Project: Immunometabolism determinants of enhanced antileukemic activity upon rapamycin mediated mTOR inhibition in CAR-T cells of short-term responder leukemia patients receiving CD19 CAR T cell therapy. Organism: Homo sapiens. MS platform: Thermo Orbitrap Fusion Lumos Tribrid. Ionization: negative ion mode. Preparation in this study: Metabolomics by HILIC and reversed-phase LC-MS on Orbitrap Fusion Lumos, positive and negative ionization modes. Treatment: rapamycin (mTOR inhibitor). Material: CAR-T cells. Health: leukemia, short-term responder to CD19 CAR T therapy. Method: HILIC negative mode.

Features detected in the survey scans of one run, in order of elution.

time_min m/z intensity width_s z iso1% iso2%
0.06 141.0170 2.4e7 3 1 5 1
0.06 134.8947 2.7e6 5 - - -
0.06 237.0915 2.3e6 2 1 8 -
0.06 116.9725 1.9e6 1 - - -
0.06 119.9470 1.7e6 3 - - -
0.06 223.0201 1.1e6 3 - - -
0.06 136.8918 8.5e5 1 - - -
0.06 263.9498 7.8e5 1 - - -
0.06 118.9696 6.8e5 1 - - -
0.06 121.9441 5.7e5 3 - - -
0.07 255.2330 8.9e6 5 1 17 2
0.07 284.2677 2.3e6 8 1 10 -
0.07 365.2673 1.1e6 4 1 20 -
0.07 337.2362 9.5e5 3 1 15 -
0.07 305.0231 6.9e5 3 1 8 -
0.07 227.2017 5.3e5 4 1 15 -
0.07 146.9660 3.7e6 6 - - -
0.07 143.9914 8.8e5 7 - - -
0.07 119.0170 6.5e5 3 - - -
0.07 121.0444 5.3e5 17 - - -
0.08 96.9697 3.8e6 4 - - -
0.09 158.9391 7.0e6 4 - - -
0.09 117.9287 1.8e6 3 - - -
0.10 78.9591 1.7e6 14 - - -
0.11 217.0030 1.3e6 13 1 7 -
0.12 96.9696 3.6e6 13 - - -
0.17 155.0018 1.8e6 11 - - -
0.18 112.9857 9.1e6 10 - - -
0.26 75.0088 5.7e5 56 - - -
0.27 112.9857 1.1e7 8 - - -
0.32 158.9391 7.1e6 13 - - -
0.36 117.9287 1.3e6 7 - - -
0.38 155.0018 2.0e6 13 - - -
0.43 158.9391 7.4e6 7 - - -
0.45 112.9857 1.2e7 12 - - -
0.45 102.0098 9.4e5 15 1 6 -
0.45 93.0095 5.8e5 12 - - -
0.49 155.0018 1.9e6 5 - - -
0.52 116.9286 1.1e7 4 - - -
0.54 117.9287 1.4e6 12 - - -
0.61 112.9857 1.2e7 9 - - -
0.62 119.0170 1.1e6 52 - - -
0.66 155.0018 1.9e6 12 - - -
0.68 112.9857 1.2e7 14 - - -
0.71 116.9286 1.1e7 3 - - -
0.73 141.0171 2.9e6 3 - - -
0.74 155.0018 1.9e6 3 - - -
0.75 159.9392 1.2e6 44 - - -
0.77 158.9391 9.6e6 20 - - -
0.77 298.9429 2.8e6 4 1 4 4
0.77 117.9287 1.3e6 5 - - -
0.87 155.0018 1.9e6 9 - - -
0.91 112.9857 1.2e7 19 - - -
0.91 421.2268 5.2e5 3 1 24 -
0.92 121.0295 5.2e5 13 - - -
0.93 473.2825 3.8e6 3 1 28 4
0.93 134.0472 8.4e5 42 - - -
0.94 93.0095 7.6e5 8 - - -
0.95 265.1478 3.2e6 3 1 12 5
0.95 149.0096 1.5e6 2 - - -
0.96 465.3044 1.4e6 4 1 27 -
0.97 73.0295 7.2e5 4 - - -
0.98 683.5835 6.2e5 4 1 44 10
0.98 77.2573 5.5e5 2 - - -
0.99 165.0409 1.2e7 6 1 4 7
0.99 313.0785 7.4e6 7 1 22 -
0.99 149.0096 2.9e6 5 1 3 7
0.99 166.0404 1.2e6 6 1 7 3
0.99 93.0014 1.1e6 7 - - -
0.99 74.9908 7.8e5 8 - - -
0.99 179.0382 6.7e5 57 - - -
1.00 695.3117 3.4e7 5 1 38 9
1.00 91.0221 2.5e6 8 1 4 4
1.00 155.0018 1.4e6 3 - - -
1.00 678.2973 1.2e6 5 1 36 8
1.00 77.2575 9.4e5 5 - - -
1.01 119.0170 1.2e6 7 1 5 -
1.02 250.1449 7.0e5 4 1 17 -
1.04 339.1999 7.7e6 4 1 20 4
1.04 233.1547 1.2e6 4 1 15 -
1.04 655.4223 8.4e5 4 1 41 8
1.04 102.0098 5.7e5 12 - - -
1.05 325.1843 1.4e7 4 1 21 5
1.05 297.0471 3.0e6 6 1 19 13
1.05 373.0451 1.4e6 4 1 27 15
1.05 671.2683 1.3e6 4 1 32 34
1.05 315.0755 9.4e5 7 1 17 -
1.05 583.1871 8.8e5 4 1 27 -
1.05 741.3543 8.5e5 4 1 39 12
1.05 671.4172 5.9e5 4 1 38 -
1.06 311.1687 1.4e7 4 1 17 4
1.06 706.6356 9.1e5 4 1 48 -
1.06 369.0509 8.8e5 2 - - -
1.06 172.9579 8.8e5 6 - - -
1.06 361.1575 5.3e5 4 1 21 -
1.07 239.0597 2.7e7 3 - - -
1.07 223.0284 1.8e7 4 - - -
1.07 297.1529 5.1e6 4 1 17 5
1.07 240.0595 3.6e6 3 1 9 7
1.07 241.0566 2.6e6 3 - - -
